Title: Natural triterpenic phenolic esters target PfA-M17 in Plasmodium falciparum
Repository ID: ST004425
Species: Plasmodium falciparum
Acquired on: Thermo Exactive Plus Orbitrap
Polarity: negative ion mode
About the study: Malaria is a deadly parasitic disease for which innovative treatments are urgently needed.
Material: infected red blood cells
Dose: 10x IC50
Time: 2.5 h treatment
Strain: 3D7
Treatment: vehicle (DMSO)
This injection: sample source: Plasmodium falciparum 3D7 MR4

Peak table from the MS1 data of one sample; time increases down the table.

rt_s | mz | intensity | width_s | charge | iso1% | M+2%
1195 | 252.196 | 4.1e6 | 6 | 1 | 15 | -
1195 | 546.426 | 1.5e6 | 3 | 1 | 36 | -
1195 | 388.231 | 1.3e6 | 5 | - | - | -
1195 | 352.267 | 1.1e6 | 6 | - | - | -
1195 | 636.494 | 9.2e5 | 7 | 1 | 43 | -
1195 | 622.478 | 8.3e5 | 4 | - | - | -
1195 | 650.509 | 7.6e5 | 4 | - | - | -
1195 | 578.415 | 6.7e5 | 6 | - | - | -
1195 | 523.410 | 6.7e5 | 7 | - | - | -
1195 | 344.224 | 6.6e5 | 4 | - | - | -
1195 | 632.462 | 5.5e5 | 4 | - | - | -
1195 | 301.220 | 5.3e5 | 17 | - | - | -
1196 | 279.207 | 4.7e6 | 8 | 1 | 17 | -
1196 | 386.290 | 2.6e6 | 4 | 1 | 23 | -
1196 | 427.316 | 2.4e6 | 9 | 1 | 24 | -
1196 | 385.306 | 2.1e6 | 6 | 1 | 22 | -
1196 | 437.301 | 1.5e6 | 53 | - | - | -
1196 | 403.272 | 1.1e6 | 9 | - | - | -
1196 | 617.499 | 7.2e5 | 4 | - | - | -
1196 | 364.248 | 7.1e5 | 18 | - | - | -
1196 | 346.201 | 6.6e5 | 5 | - | - | -
1196 | 540.379 | 6.5e5 | 3 | 1 | 49 | -
1196 | 620.461 | 5.3e5 | 6 | - | - | -
1196 | 697.582 | 5.3e5 | 4 | 1 | 54 | -
1196 | 562.420 | 4.8e5 | 4 | - | - | -
1196 | 257.165 | 3.0e6 | 5 | 1 | 17 | -
1196 | 320.222 | 2.3e6 | 9 | 1 | 20 | -
1196 | 378.227 | 1.9e6 | 6 | 1 | 23 | -
1196 | 262.180 | 1.6e6 | 5 | 1 | 20 | -
1196 | 318.206 | 1.3e6 | 5 | 1 | 26 | -
1196 | 566.452 | 5.9e5 | 10 | - | - | -
1196 | 626.452 | 4.9e5 | 3 | - | - | -
1197 | 392.243 | 2.4e6 | 5 | 1 | 23 | -
1197 | 332.222 | 1.4e6 | 5 | 1 | 22 | -
1197 | 474.390 | 1.1e6 | 6 | 1 | 28 | -
1197 | 343.238 | 9.3e5 | 4 | - | - | -
1197 | 331.215 | 6.8e5 | 10 | - | - | -
1197 | 385.225 | 6.8e5 | 6 | - | - | -
1197 | 606.447 | 6.3e5 | 5 | - | - | -
1197 | 256.191 | 3.1e6 | 7 | 1 | 15 | -
1197 | 370.261 | 3.0e6 | 6 | 1 | 15 | 35
1197 | 450.345 | 1.3e6 | 6 | - | - | -
1198 | 484.410 | 1.4e6 | 7 | 1 | 33 | -
1198 | 359.210 | 1.2e6 | 4 | 1 | 25 | 35
1198 | 319.215 | 3.3e6 | 5 | 1 | 13 | 32
1198 | 484.374 | 1.4e6 | 6 | 1 | 29 | -
1198 | 332.186 | 1.2e6 | 4 | - | - | -
1198 | 334.285 | 1.1e6 | 7 | 1 | 23 | -
1198 | 357.311 | 8.4e5 | 7 | - | - | -
1198 | 460.330 | 6.7e5 | 5 | - | - | -
1198 | 279.232 | 6.0e5 | 15 | - | - | -
1199 | 283.238 | 4.2e6 | 5 | 1 | 17 | -
1199 | 408.274 | 2.4e6 | 5 | 1 | 23 | -
1199 | 399.249 | 1.6e6 | 5 | 1 | 20 | -
1199 | 414.304 | 1.5e6 | 11 | - | - | -
1199 | 373.262 | 1.2e6 | 5 | 1 | 23 | 31
1199 | 356.279 | 1.1e6 | 6 | - | - | -
1199 | 580.431 | 8.1e5 | 12 | 1 | 36 | -
1199 | 736.181 | 7.8e5 | 8 | 1 | 40 | -
1199 | 293.175 | 6.6e5 | 4 | - | - | -
1199 | 272.222 | 4.2e6 | 4 | 1 | 17 | -
1199 | 306.206 | 2.7e6 | 5 | 1 | 22 | -
1199 | 441.295 | 1.9e6 | 7 | 1 | 27 | -
1199 | 254.212 | 1.4e6 | 6 | 1 | 16 | -
1199 | 402.264 | 4.7e5 | 4 | - | - | -
1199 | 387.248 | 4.6e5 | 9 | - | - | -
1199 | 317.199 | 4.3e5 | 5 | - | - | -
1200 | 307.202 | 6.7e5 | 6 | - | - | -
1200 | 308.199 | 6.0e5 | 6 | - | - | -
1200 | 528.400 | 4.6e5 | 4 | - | - | -
1201 | 333.194 | 2.4e6 | 5 | 1 | 15 | 31
1201 | 527.431 | 1.7e6 | 4 | 1 | 39 | -
1201 | 289.212 | 7.7e5 | 7 | - | - | -
1201 | 524.369 | 6.8e5 | 5 | - | - | -
1201 | 689.556 | 4.7e5 | 3 | - | - | -
1201 | 919.227 | 4.7e5 | 6 | - | - | -
1201 | 561.436 | 4.6e5 | 4 | - | - | -
1202 | 297.217 | 3.5e6 | 8 | 1 | 18 | -
1202 | 299.189 | 3.2e6 | 6 | 1 | 17 | 30
1202 | 425.337 | 2.9e6 | 6 | 1 | 24 | -
1202 | 343.295 | 2.0e6 | 7 | 1 | 25 | -
1202 | 348.217 | 1.6e6 | 6 | 1 | 22 | -
1202 | 490.363 | 1.2e6 | 6 | 1 | 28 | -
1202 | 635.546 | 7.5e5 | 3 | - | - | -
1202 | 439.280 | 7.0e5 | 41 | - | - | -
1202 | 274.201 | 6.0e5 | 8 | - | - | -
1202 | 258.197 | 5.1e5 | 5 | - | - | -
1202 | 302.188 | 5.1e5 | 6 | - | - | -
1202 | 426.296 | 4.6e5 | 19 | - | - | -
1202 | 430.363 | 4.6e5 | 6 | - | - | -
1202 | 424.269 | 4.5e5 | 30 | - | - | -
1202 | 441.368 | 7.5e5 | 5 | - | - | -
1202 | 451.280 | 7.0e5 | 20 | - | - | -
1202 | 393.347 | 5.5e5 | 6 | - | - | -
1203 | 437.264 | 5.3e5 | 8 | - | - | -
1203 | 320.306 | 4.7e5 | 6 | - | - | -
1203 | 409.306 | 4.4e6 | 6 | 1 | 26 | -
1203 | 403.235 | 2.3e6 | 6 | 1 | 20 | 32
1203 | 252.160 | 1.7e6 | 5 | - | - | -
1203 | 496.410 | 8.2e5 | 6 | - | - | -
1203 | 326.247 | 7.2e5 | 4 | - | - | -
1203 | 492.379 | 6.4e5 | 5 | - | - | -
1203 | 429.324 | 6.1e5 | 4 | - | - | -
1203 | 437.373 | 5.9e5 | 3 | - | - | -
1203 | 455.420 | 5.6e5 | 15 | - | - | -
1203 | 407.326 | 4.7e5 | 8 | - | - | -
1203 | 548.442 | 4.7e5 | 6 | - | - | -
1203 | 361.225 | 4.7e5 | 8 | - | - | -
1204 | 378.264 | 1.3e6 | 5 | 1 | 27 | -
1204 | 281.175 | 4.6e5 | 7 | - | - | -
1205 | 302.232 | 2.7e6 | 4 | 1 | 19 | -
1205 | 304.167 | 2.5e6 | 4 | 1 | 15 | 32
1205 | 423.285 | 1.3e6 | 25 | - | - | -
1205 | 371.246 | 1.2e6 | 5 | 1 | 32 | 36
1205 | 345.238 | 1.1e6 | 6 | - | - | -
1205 | 407.254 | 8.2e5 | 7 | - | - | -
1205 | 351.204 | 6.5e5 | 4 | - | - | -
1205 | 312.181 | 6.4e5 | 29 | - | - | -
1205 | 438.357 | 3.4e6 | 7 | 1 | 29 | -
1205 | 335.269 | 2.2e6 | 6 | 1 | 21 | -
1205 | 415.353 | 6.9e5 | 8 | - | - | -
1205 | 495.342 | 6.4e5 | 7 | - | - | -
1205 | 550.457 | 5.4e5 | 4 | - | - | -
1206 | 358.270 | 1.3e6 | 4 | - | - | -
1206 | 526.384 | 1.0e6 | 7 | 1 | 27 | -
1206 | 553.421 | 5.9e5 | 4 | - | - | -
1206 | 264.196 | 2.1e6 | 11 | 1 | 18 | -
1206 | 465.368 | 2.0e6 | 5 | 1 | 27 | -
1206 | 344.199 | 1.2e6 | 5 | - | - | -
1206 | 389.264 | 1.1e6 | 6 | - | - | -
1206 | 584.462 | 1.0e6 | 4 | 1 | 41 | -
1206 | 377.256 | 9.1e5 | 7 | - | - | -
1206 | 417.274 | 4.8e5 | 26 | - | - | -
1207 | 401.301 | 3.7e6 | 7 | 1 | 23 | -
1207 | 341.280 | 1.7e6 | 6 | 1 | 21 | -
1207 | 493.327 | 8.0e5 | 16 | - | - | -
1207 | 511.373 | 6.9e5 | 11 | - | - | -
1207 | 358.259 | 3.2e6 | 6 | 1 | 18 | -
1207 | 479.384 | 2.0e6 | 7 | 1 | 36 | -
1207 | 372.285 | 1.5e6 | 6 | 1 | 20 | -
1207 | 386.290 | 6.7e5 | 8 | - | - | -
1207 | 569.451 | 6.6e5 | 4 | - | - | -
1207 | 650.509 | 5.8e5 | 4 | - | - | -
1207 | 298.238 | 5.0e5 | 9 | - | - | -
1207 | 457.400 | 4.7e5 | 19 | - | - | -
1208 | 554.524 | 1.5e6 | 6 | 1 | 37 | -
1208 | 347.233 | 1.4e6 | 7 | 1 | 24 | -
1208 | 326.196 | 7.7e5 | 6 | - | - | -
1208 | 439.272 | 6.5e5 | 6 | - | - | -
1208 | 350.280 | 6.4e5 | 7 | - | - | -
1208 | 401.256 | 3.1e6 | 6 | 1 | 23 | 33
1208 | 365.280 | 3.0e6 | 7 | 1 | 22 | -
1208 | 592.431 | 6.5e5 | 6 | - | - | -
1208 | 464.319 | 5.0e5 | 6 | - | - | -
1208 | 402.248 | 4.3e5 | 12 | - | - | -
1209 | 361.270 | 2.8e6 | 4 | 1 | 21 | -
1209 | 461.301 | 1.1e6 | 6 | 1 | 30 | -
1209 | 414.332 | 5.8e5 | 6 | - | - | -
1209 | 301.249 | 5.7e5 | 4 | - | - | -
1209 | 337.225 | 4.9e5 | 4 | - | - | -
1209 | 287.233 | 4.5e5 | 4 | - | - | -
1210 | 400.325 | 1.6e6 | 10 | - | - | -
1210 | 373.233 | 1.1e6 | 8 | - | - | -
1210 | 322.196 | 7.7e5 | 11 | - | - | -
1210 | 430.327 | 7.7e5 | 6 | - | - | -
1210 | 339.301 | 7.1e5 | 8 | - | - | -
1210 | 433.269 | 4.7e5 | 12 | - | - | -
1210 | 327.264 | 4.6e5 | 9 | - | - | -
1210 | 398.217 | 4.3e5 | 4 | - | - | -
1210 | 292.191 | 4.0e6 | 5 | 1 | 17 | -
1210 | 320.199 | 2.4e6 | 10 | - | - | -
1210 | 261.196 | 5.4e5 | 6 | - | - | -
1210 | 297.206 | 4.7e5 | 4 | - | - | -
1211 | 346.238 | 1.0e6 | 5 | - | - | -
1211 | 288.217 | 2.2e6 | 4 | 1 | 17 | -
1211 | 391.272 | 1.5e6 | 5 | - | - | -
1211 | 338.269 | 1.5e6 | 8 | 1 | 23 | -
1211 | 355.295 | 9.8e5 | 6 | - | - | -
1211 | 386.301 | 9.0e5 | 10 | - | - | -
1211 | 433.344 | 8.1e5 | 4 | - | - | -
1211 | 251.176 | 7.0e5 | 4 | - | - | -
1211 | 429.251 | 5.3e5 | 6 | - | - | -
1211 | 349.189 | 4.8e5 | 6 | - | - | -
1212 | 371.290 | 4.4e6 | 11 | 1 | 22 | -
1212 | 453.296 | 1.9e6 | 6 | 1 | 22 | -
1212 | 378.264 | 1.4e6 | 5 | 1 | 24 | -
1212 | 313.212 | 1.3e6 | 8 | - | - | -
1212 | 465.295 | 1.3e6 | 11 | 1 | 25 | -
1212 | 484.374 | 1.2e6 | 5 | 1 | 25 | -
1212 | 448.305 | 1.1e6 | 4 | - | - | -
1212 | 654.540 | 1.1e6 | 4 | 1 | 35 | -
1212 | 460.330 | 8.4e5 | 4 | - | - | -
1212 | 562.420 | 8.3e5 | 4 | - | - | -
1212 | 391.259 | 7.5e5 | 24 | - | - | -
1212 | 416.320 | 7.1e5 | 15 | - | - | -
1212 | 469.436 | 6.8e5 | 10 | - | - | -
1212 | 431.290 | 6.6e5 | 9 | - | - | -
1212 | 347.246 | 5.6e5 | 4 | - | - | -
1212 | 311.269 | 5.4e5 | 4 | - | - | -
1212 | 323.270 | 5.3e5 | 14 | - | - | -
1212 | 307.202 | 5.2e5 | 6 | - | - | -
1212 | 424.353 | 4.8e5 | 5 | - | - | -
1212 | 447.285 | 4.7e5 | 24 | - | - | -
1212 | 302.233 | 2.0e6 | 7 | 1 | 19 | -
1212 | 509.358 | 2.0e6 | 8 | 1 | 27 | -
1212 | 313.249 | 1.7e6 | 6 | 1 | 19 | -
1212 | 405.274 | 1.6e6 | 24 | 1 | 27 | -
1212 | 373.261 | 1.5e6 | 6 | 1 | 25 | 32
1212 | 328.248 | 1.5e6 | 6 | 1 | 20 | -
1212 | 361.248 | 1.3e6 | 10 | - | - | -
1212 | 455.311 | 1.3e6 | 27 | - | - | -
1212 | 297.254 | 9.4e5 | 14 | - | - | -
1212 | 451.353 | 9.2e5 | 7 | 1 | 32 | -
1212 | 567.436 | 8.4e5 | 4 | - | - | -
1212 | 482.358 | 7.4e5 | 6 | - | - | -
1212 | 618.446 | 7.1e5 | 3 | - | - | -
1212 | 429.368 | 6.7e5 | 7 | - | - | -
1212 | 349.225 | 6.6e5 | 7 | - | - | -
1212 | 565.420 | 6.4e5 | 5 | - | - | -
1212 | 513.389 | 5.7e5 | 4 | - | - | -
1212 | 464.300 | 5.5e5 | 5 | - | - | -
1212 | 269.211 | 5.4e5 | 7 | - | - | -
1212 | 457.327 | 5.3e5 | 53 | - | - | -
1212 | 400.233 | 5.2e5 | 4 | - | - | -
1212 | 424.306 | 5.1e5 | 4 | - | - | -
1212 | 609.519 | 4.4e5 | 3 | - | - | -
1213 | 330.264 | 7.4e5 | 6 | - | - | -
1213 | 527.405 | 5.4e5 | 3 | - | - | -
1213 | 497.394 | 4.8e5 | 9 | - | - | -
1213 | 398.290 | 8.9e5 | 29 | - | - | -
1213 | 553.421 | 5.8e5 | 3 | - | - | -
1214 | 465.368 | 3.2e6 | 6 | 1 | 28 | -
1214 | 405.251 | 2.4e6 | 8 | 1 | 16 | 31
1214 | 412.269 | 2.0e6 | 6 | 1 | 20 | -
1214 | 380.243 | 1.6e6 | 6 | 1 | 22 | -
1214 | 326.241 | 5.2e5 | 7 | - | - | -
1214 | 511.410 | 4.4e5 | 4 | - | - | -
1214 | 596.426 | 4.4e5 | 8 | - | - | -
1215 | 398.253 | 4.0e6 | 10 | - | - | -
1215 | 350.232 | 3.7e6 | 6 | 1 | 22 | -
1215 | 429.295 | 3.6e6 | 10 | 1 | 23 | -
1215 | 296.222 | 1.8e6 | 13 | 1 | 19 | -
1215 | 623.462 | 1.2e6 | 4 | 1 | 39 | -
1215 | 277.227 | 7.8e5 | 4 | - | - | -
1215 | 447.322 | 5.9e5 | 6 | - | - | -
1215 | 491.288 | 5.9e5 | 9 | - | - | -
1215 | 549.426 | 4.4e5 | 4 | - | - | -
1215 | 408.274 | 2.8e6 | 4 | 1 | 23 | -
1215 | 416.264 | 1.8e6 | 8 | 1 | 21 | -
1215 | 310.238 | 1.2e6 | 7 | - | - | -
1215 | 537.425 | 1.0e6 | 4 | 1 | 32 | -
1215 | 710.530 | 1.0e6 | 4 | 1 | 41 | -
1215 | 692.519 | 9.7e5 | 4 | 1 | 47 | -
1215 | 390.264 | 8.2e5 | 4 | - | - | -
1215 | 497.322 | 7.3e5 | 7 | - | - | -
1215 | 515.332 | 6.6e5 | 7 | - | - | -
1216 | 533.430 | 2.2e6 | 4 | 1 | 38 | -
1216 | 607.467 | 1.9e6 | 3 | 1 | 35 | -
1216 | 778.556 | 8.6e5 | 3 | 1 | 44 | -
1216 | 650.509 | 8.5e5 | 3 | - | - | -
1216 | 446.272 | 7.9e5 | 4 | - | - | -
1216 | 493.363 | 7.7e5 | 8 | - | - | -
1216 | 640.488 | 7.3e5 | 4 | 1 | 37 | -
1216 | 362.253 | 5.4e5 | 6 | - | - | -
1216 | 408.310 | 4.6e5 | 5 | - | - | -
1216 | 354.264 | 4.7e6 | 6 | 1 | 21 | -
1216 | 309.254 | 4.3e6 | 4 | 1 | 19 | -
1216 | 302.188 | 3.7e6 | 5 | 1 | 20 | 31
1216 | 345.230 | 3.2e6 | 4 | 1 | 18 | 39
1216 | 371.254 | 2.7e6 | 7 | 1 | 21 | -
1216 | 473.277 | 1.9e6 | 6 | 1 | 22 | 28
1216 | 694.535 | 1.7e6 | 4 | 1 | 42 | -
1216 | 469.327 | 1.7e6 | 13 | - | - | -
1216 | 434.289 | 9.2e5 | 4 | - | - | -
1216 | 444.306 | 5.6e5 | 6 | - | - | -
1217 | 463.316 | 3.6e6 | 6 | 1 | 27 | -
1217 | 387.285 | 2.0e6 | 7 | 1 | 21 | -
1217 | 439.272 | 1.2e6 | 4 | 1 | 30 | 30
1217 | 744.551 | 7.0e5 | 4 | - | - | -
1217 | 347.209 | 6.5e5 | 4 | - | - | -
1217 | 360.252 | 5.1e5 | 4 | - | - | -
1217 | 281.194 | 4.6e5 | 9 | - | - | -
1217 | 272.222 | 6.1e5 | 5 | - | - | -
1217 | 336.213 | 5.1e5 | 5 | - | - | -
1218 | 435.285 | 2.3e6 | 7 | 1 | 27 | -
1218 | 401.264 | 8.6e5 | 4 | - | - | -
1218 | 370.270 | 4.7e5 | 6 | - | - | -
1219 | 703.455 | 7.7e5 | 3 | 1 | 41 | -
1219 | 669.450 | 7.6e5 | 3 | 1 | 35 | -
1219 | 407.267 | 5.4e5 | 9 | - | - | -
1219 | 383.327 | 4.4e5 | 5 | - | - | -
1219 | 326.305 | 2.6e6 | 34 | - | - | -
1219 | 262.180 | 2.4e6 | 7 | 1 | 16 | -
1219 | 732.510 | 7.2e5 | 3 | - | - | -
1219 | 441.110 | 6.1e5 | 3 | - | - | -
1219 | 621.450 | 6.0e5 | 3 | - | - | -
1220 | 329.243 | 1.3e6 | 7 | 1 | 19 | -
1220 | 399.257 | 9.4e5 | 10 | - | - | -
1220 | 568.540 | 8.9e5 | 8 | 1 | 41 | -
1220 | 410.301 | 7.4e5 | 6 | - | - | -
1220 | 433.246 | 1.3e6 | 6 | - | - | -
1221 | 411.358 | 2.9e6 | 6 | 1 | 30 | -
1221 | 447.334 | 8.4e5 | 20 | 1 | 27 | -
1221 | 443.384 | 5.6e5 | 12 | - | - | -
1221 | 324.253 | 5.2e5 | 10 | - | - | -
1222 | 297.254 | 4.5e6 | 4 | 1 | 19 | -
1222 | 333.230 | 4.3e6 | 5 | - | - | -
1222 | 334.238 | 1.7e6 | 7 | 1 | 24 | 16
1222 | 568.467 | 1.5e6 | 4 | 1 | 34 | -
1222 | 624.493 | 1.4e6 | 4 | 1 | 35 | -
1222 | 335.227 | 1.4e6 | 5 | 1 | 19 | -
1222 | 553.420 | 1.3e6 | 4 | 1 | 28 | -
1222 | 466.363 | 1.2e6 | 5 | 1 | 27 | -
1222 | 347.233 | 1.0e6 | 4 | 1 | 22 | -
1222 | 376.231 | 1.7e6 | 4 | 1 | 31 | 16
1222 | 461.301 | 1.5e6 | 9 | 1 | 29 | -
1222 | 610.478 | 1.2e6 | 3 | 1 | 35 | -
1222 | 640.488 | 9.7e5 | 4 | 1 | 39 | -
1222 | 375.234 | 8.0e5 | 4 | - | - | -
1222 | 368.198 | 7.5e5 | 4 | - | - | -
1222 | 331.259 | 6.0e5 | 6 | - | - | -
1222 | 331.227 | 4.7e5 | 4 | - | - | -
1222 | 603.436 | 4.6e5 | 4 | - | - | -
1223 | 340.212 | 2.2e6 | 12 | 1 | 20 | -
1223 | 250.180 | 1.4e6 | 11 | 1 | 15 | -
1223 | 288.217 | 1.0e6 | 9 | - | - | -
1223 | 479.311 | 9.1e5 | 27 | 1 | 27 | -
1223 | 570.447 | 6.3e5 | 5 | - | - | -
1223 | 381.311 | 4.8e5 | 8 | - | - | -
1223 | 420.274 | 4.6e5 | 7 | - | - | -
1224 | 297.152 | 2.5e6 | 7 | 1 | 17 | -
1224 | 437.337 | 2.4e6 | 6 | 1 | 26 | -
1224 | 375.264 | 2.4e6 | 4 | 1 | 25 | -
1224 | 375.241 | 1.9e6 | 6 | 1 | 18 | 27
1224 | 465.295 | 1.7e6 | 6 | 1 | 27 | -
1224 | 308.222 | 1.5e6 | 6 | 1 | 19 | -
1224 | 413.337 | 1.1e6 | 8 | - | - | -
1224 | 279.243 | 8.7e5 | 4 | - | - | -
1224 | 364.259 | 5.6e5 | 5 | - | - | -
1224 | 263.164 | 1.3e6 | 11 | 1 | 17 | -
1224 | 352.267 | 1.2e6 | 10 | - | - | -
1224 | 400.269 | 6.6e5 | 12 | - | - | -
1225 | 335.210 | 2.2e6 | 10 | 1 | 17 | -
1225 | 346.201 | 9.2e5 | 7 | - | - | -
1225 | 265.180 | 5.0e5 | 8 | - | - | -
1225 | 336.253 | 9.5e5 | 26 | 1 | 22 | -
1225 | 405.311 | 5.6e5 | 34 | - | - | -
1226 | 267.207 | 1.5e6 | 8 | 1 | 17 | -
1226 | 334.285 | 5.3e5 | 8 | - | - | -
1226 | 320.222 | 1.6e6 | 7 | 1 | 21 | -
1226 | 471.379 | 1.4e6 | 7 | 1 | 29 | -
1226 | 422.290 | 1.0e6 | 8 | 1 | 26 | -
1226 | 471.342 | 5.0e5 | 11 | - | - | -
1227 | 354.264 | 4.1e6 | 6 | 1 | 22 | -
1227 | 343.295 | 3.1e6 | 6 | 1 | 20 | -
1227 | 410.290 | 5.4e5 | 8 | - | - | -
1228 | 404.220 | 5.8e5 | 5 | - | - | -
1228 | 302.233 | 3.3e6 | 5 | 1 | 19 | -
1228 | 368.243 | 3.0e6 | 6 | 1 | 21 | -
1228 | 537.389 | 7.9e5 | 7 | 1 | 29 | -
1228 | 363.241 | 4.6e5 | 7 | - | - | -
1228 | 443.267 | 4.5e5 | 12 | - | - | -
1229 | 397.306 | 3.9e6 | 6 | 1 | 23 | -
1229 | 407.290 | 2.7e6 | 6 | 1 | 22 | -
1229 | 349.249 | 2.6e6 | 6 | 1 | 20 | -
1229 | 373.262 | 1.4e6 | 6 | 1 | 21 | 32
1229 | 298.238 | 1.4e6 | 6 | 1 | 18 | -
1229 | 467.311 | 1.2e6 | 7 | 1 | 24 | -
1229 | 393.348 | 1.0e6 | 6 | 1 | 29 | -
1229 | 425.337 | 3.6e6 | 5 | 1 | 26 | -
1229 | 455.420 | 1.8e6 | 10 | 1 | 29 | -
1229 | 415.353 | 7.1e5 | 6 | - | - | -
1229 | 427.235 | 6.6e5 | 5 | - | - | -
1229 | 321.217 | 5.5e5 | 6 | - | - | -
1229 | 428.264 | 5.5e5 | 10 | - | - | -
1229 | 475.316 | 4.4e5 | 10 | - | - | -
1230 | 414.296 | 2.2e6 | 7 | 1 | 20 | -
1230 | 371.327 | 9.3e5 | 5 | 1 | 25 | -
1230 | 477.368 | 4.5e5 | 10 | - | - | -
1230 | 365.280 | 3.3e6 | 6 | 1 | 22 | -
1230 | 419.291 | 1.7e6 | 21 | 1 | 22 | -
1230 | 401.256 | 1.2e6 | 6 | 1 | 18 | 33
1230 | 269.211 | 8.9e5 | 5 | 1 | 21 | -
1230 | 447.306 | 7.2e5 | 7 | - | - | -
1230 | 320.199 | 6.9e5 | 5 | - | - | -
1230 | 447.322 | 5.5e5 | 6 | - | - | -
1231 | 254.248 | 8.9e5 | 5 | - | - | -
1231 | 414.332 | 2.9e6 | 5 | 1 | 24 | -
1231 | 390.288 | 2.4e6 | 5 | - | - | -
1231 | 354.311 | 1.4e6 | 5 | 1 | 23 | -
1231 | 392.285 | 6.7e5 | 5 | - | - | -
1231 | 535.374 | 6.0e5 | 6 | - | - | -
1231 | 479.384 | 5.8e5 | 7 | 1 | 30 | -
1231 | 346.238 | 5.5e5 | 6 | - | - | -
1231 | 439.272 | 5.2e5 | 8 | - | - | -
1233 | 676.160 | 1.3e6 | 10 | 1 | 39 | -
1233 | 300.217 | 1.4e6 | 6 | 1 | 19 | -
1233 | 389.280 | 7.5e5 | 15 | - | - | -
1233 | 634.150 | 5.1e5 | 8 | 1 | 37 | -
1234 | 346.259 | 4.0e6 | 9 | 1 | 18 | -
